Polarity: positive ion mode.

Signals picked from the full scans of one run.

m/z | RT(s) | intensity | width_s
786.599 | 239 | 7.7e3 | 25
245.917 | 240 | 2.2e3 | 2
783.562 | 240 | 2.2e3 | 2
231.910 | 241 | 8.2e3 | 6
101.951 | 241 | 6.6e3 | 5
280.095 | 241 | 5.4e3 | 2
100.112 | 241 | 3.8e3 | 2
229.144 | 241 | 3.3e3 | 2
400.271 | 242 | 2.6e3 | 24
734.570 | 242 | 2.0e3 | 3
274.965 | 243 | 2.6e3 | 5
218.974 | 243 | 2.1e3 | 11
118.066 | 243 | 7.7e3 | 2
236.999 | 243 | 3.3e3 | 30
271.920 | 243 | 2.1e3 | 4
204.891 | 243 | 2.1e3 | 35
239.966 | 243 | 1.0e4 | 15
282.907 | 243 | 3.7e3 | 3
118.123 | 243 | 8.3e3 | 4
780.551 | 243 | 2.3e3 | 6
788.614 | 244 | 2.2e3 | 10
282.903 | 244 | 4.0e3 | 17
272.933 | 245 | 9.3e3 | 2
274.968 | 246 | 2.4e3 | 3
229.142 | 246 | 2.0e3 | 4
810.594 | 246 | 2.0e3 | 16
427.268 | 246 | 1.1e4 | 3
271.916 | 246 | 2.2e3 | 3
231.907 | 247 | 5.7e3 | 7
296.119 | 248 | 5.5e3 | 3
299.111 | 248 | 1.0e4 | 3
245.917 | 248 | 2.2e3 | 5
836.435 | 248 | 2.1e3 | 2
784.584 | 248 | 2.2e3 | 14
279.092 | 249 | 7.5e3 | 67
177.953 | 249 | 2.5e3 | 19
387.212 | 250 | 2.3e3 | 2
988.586 | 250 | 2.1e3 | 2
375.235 | 250 | 4.2e3 | 2
231.910 | 251 | 5.7e3 | 4
787.606 | 251 | 2.3e3 | 6
272.933 | 252 | 9.5e3 | 2
213.146 | 252 | 4.5e3 | 2
118.065 | 252 | 7.9e3 | 2
471.183 | 253 | 7.3e3 | 2
169.048 | 253 | 5.5e3 | 6
261.110 | 253 | 9.1e3 | 3
226.182 | 253 | 4.3e3 | 3
357.136 | 254 | 4.4e3 | 3
266.174 | 254 | 2.5e3 | 2
218.974 | 254 | 2.0e3 | 3
272.933 | 254 | 9.1e3 | 3
231.907 | 254 | 5.7e3 | 9
373.217 | 254 | 2.5e3 | 4
103.955 | 254 | 2.0e3 | 32
307.181 | 255 | 8.8e3 | 2
236.161 | 255 | 2.2e3 | 6
229.142 | 255 | 2.0e3 | 8
314.135 | 255 | 6.0e3 | 3
147.039 | 256 | 2.7e3 | 1
479.141 | 256 | 1.6e4 | 3
290.074 | 256 | 1.1e4 | 3
356.078 | 256 | 3.4e3 | 2
439.161 | 257 | 3.5e3 | 2
237.002 | 257 | 2.9e3 | 4
274.965 | 257 | 2.4e3 | 1
202.217 | 258 | 8.9e3 | 3
118.123 | 258 | 8.2e3 | 6
427.267 | 258 | 2.7e3 | 3
229.945 | 259 | 2.1e3 | 12
125.037 | 260 | 2.0e3 | 19
118.123 | 260 | 8.9e3 | 3
262.236 | 261 | 6.2e3 | 3
358.258 | 261 | 3.6e3 | 5
221.163 | 261 | 2.2e3 | 2
216.950 | 261 | 3.1e3 | 235
271.916 | 261 | 2.2e3 | 13
231.910 | 262 | 5.9e3 | 9
204.891 | 262 | 2.1e3 | 36
274.968 | 262 | 2.6e3 | 4
412.285 | 262 | 3.1e3 | 3
430.294 | 262 | 2.8e3 | 3
274.965 | 263 | 2.4e3 | 6
249.918 | 263 | 2.6e3 | 110
232.207 | 263 | 2.1e3 | 2
231.907 | 263 | 5.8e3 | 3
163.075 | 263 | 4.4e3 | 3
245.135 | 264 | 9.8e3 | 2
323.082 | 264 | 3.5e3 | 3
244.229 | 264 | 3.0e3 | 2
229.139 | 264 | 2.4e3 | 12
82.014 | 264 | 4.0e3 | 240
282.903 | 264 | 3.9e3 | 8
118.066 | 265 | 9.6e3 | 4
314.134 | 265 | 2.0e3 | 2
147.035 | 265 | 2.8e3 | 53
169.977 | 265 | 2.7e3 | 49
181.086 | 265 | 7.0e3 | 2
210.186 | 265 | 3.2e3 | 3
240.968 | 266 | 2.0e3 | 3
330.198 | 267 | 2.7e3 | 3
464.281 | 267 | 4.5e3 | 3
187.055 | 267 | 2.8e3 | 54
318.875 | 267 | 2.2e3 | 27
314.235 | 268 | 2.3e3 | 2
271.916 | 268 | 2.1e3 | 14
603.529 | 268 | 2.0e3 | 3
538.253 | 268 | 2.4e3 | 3
96.961 | 270 | 2.1e3 | 182
274.965 | 270 | 2.4e3 | 4
177.951 | 270 | 2.1e3 | 6
231.907 | 270 | 5.5e3 | 2
192.138 | 270 | 2.9e3 | 3
316.056 | 271 | 1.3e4 | 1
318.880 | 271 | 1.1e4 | 2
194.154 | 271 | 9.6e3 | 235
231.910 | 271 | 8.5e3 | 5
361.869 | 271 | 2.7e3 | 2
167.549 | 271 | 3.4e3 | 138
247.891 | 271 | 2.4e3 | 21
229.142 | 272 | 2.3e3 | 9
353.144 | 272 | 2.5e3 | 3
181.122 | 272 | 4.3e3 | 2
274.968 | 272 | 2.3e3 | 2
266.094 | 272 | 2.1e3 | 3
279.092 | 273 | 6.8e3 | 3
557.219 | 273 | 3.2e3 | 3
274.965 | 274 | 2.4e3 | 6
259.094 | 275 | 2.5e3 | 3
603.533 | 275 | 2.2e3 | 10
236.073 | 275 | 2.0e3 | 23
287.173 | 276 | 1.1e4 | 3
239.966 | 277 | 1.1e4 | 24
282.907 | 277 | 4.1e3 | 3
367.136 | 277 | 1.0e4 | 2
316.249 | 277 | 6.4e3 | 3
125.037 | 278 | 2.0e3 | 24
250.177 | 278 | 1.5e4 | 6
242.110 | 279 | 2.1e3 | 3
137.987 | 279 | 2.5e3 | 187
177.954 | 279 | 2.4e3 | 57
274.968 | 279 | 2.2e3 | 5
272.936 | 280 | 9.3e3 | 16
301.076 | 280 | 4.0e3 | 79
229.142 | 280 | 2.2e3 | 5
399.773 | 280 | 2.0e3 | 3
279.092 | 280 | 9.7e3 | 54
129.979 | 280 | 3.4e3 | 214
217.104 | 280 | 2.2e3 | 4
118.123 | 280 | 9.6e3 | 19
231.910 | 281 | 5.8e3 | 6
362.195 | 281 | 4.9e3 | 2
289.188 | 281 | 2.0e3 | 5
239.969 | 281 | 1.1e4 | 4
271.188 | 282 | 1.0e4 | 3
245.917 | 282 | 2.2e3 | 5
247.894 | 282 | 2.3e3 | 6
247.179 | 283 | 2.7e3 | 3
344.213 | 283 | 5.1e3 | 3
229.139 | 284 | 2.0e3 | 2
223.066 | 284 | 2.0e3 | 3
308.126 | 284 | 5.5e3 | 3
90.507 | 284 | 4.2e3 | 3
258.130 | 284 | 2.0e3 | 6
260.925 | 285 | 3.8e3 | 174
418.263 | 285 | 3.5e3 | 3
297.875 | 285 | 2.2e3 | 137
243.101 | 286 | 2.0e3 | 2
278.027 | 287 | 2.0e3 | 19
282.903 | 287 | 3.9e3 | 3
236.999 | 287 | 3.4e3 | 31
206.189 | 287 | 2.2e3 | 3
318.875 | 287 | 2.0e3 | 21
359.289 | 287 | 7.9e3 | 3
260.169 | 287 | 6.2e3 | 5
330.265 | 288 | 5.2e3 | 2
603.538 | 288 | 2.2e3 | 9
369.106 | 288 | 6.7e3 | 3
204.890 | 288 | 2.1e3 | 34
219.898 | 289 | 4.6e3 | 60
231.907 | 290 | 5.7e3 | 6
353.157 | 290 | 2.5e3 | 3
418.263 | 291 | 2.2e3 | 3
309.132 | 291 | 5.4e3 | 3
236.999 | 291 | 3.1e3 | 4
274.965 | 291 | 2.1e3 | 4
386.289 | 292 | 5.4e3 | 3
365.278 | 292 | 3.3e3 | 2
475.242 | 292 | 2.7e3 | 3
247.894 | 292 | 2.3e3 | 5
255.157 | 292 | 4.7e3 | 3
90.527 | 293 | 4.2e3 | 4
229.945 | 293 | 2.0e3 | 11
240.968 | 293 | 2.1e3 | 6
342.263 | 294 | 4.6e3 | 5
350.140 | 294 | 2.9e3 | 3
245.917 | 294 | 2.6e3 | 11
414.299 | 294 | 1.7e4 | 3
171.140 | 294 | 3.5e3 | 3
472.302 | 294 | 2.5e3 | 3
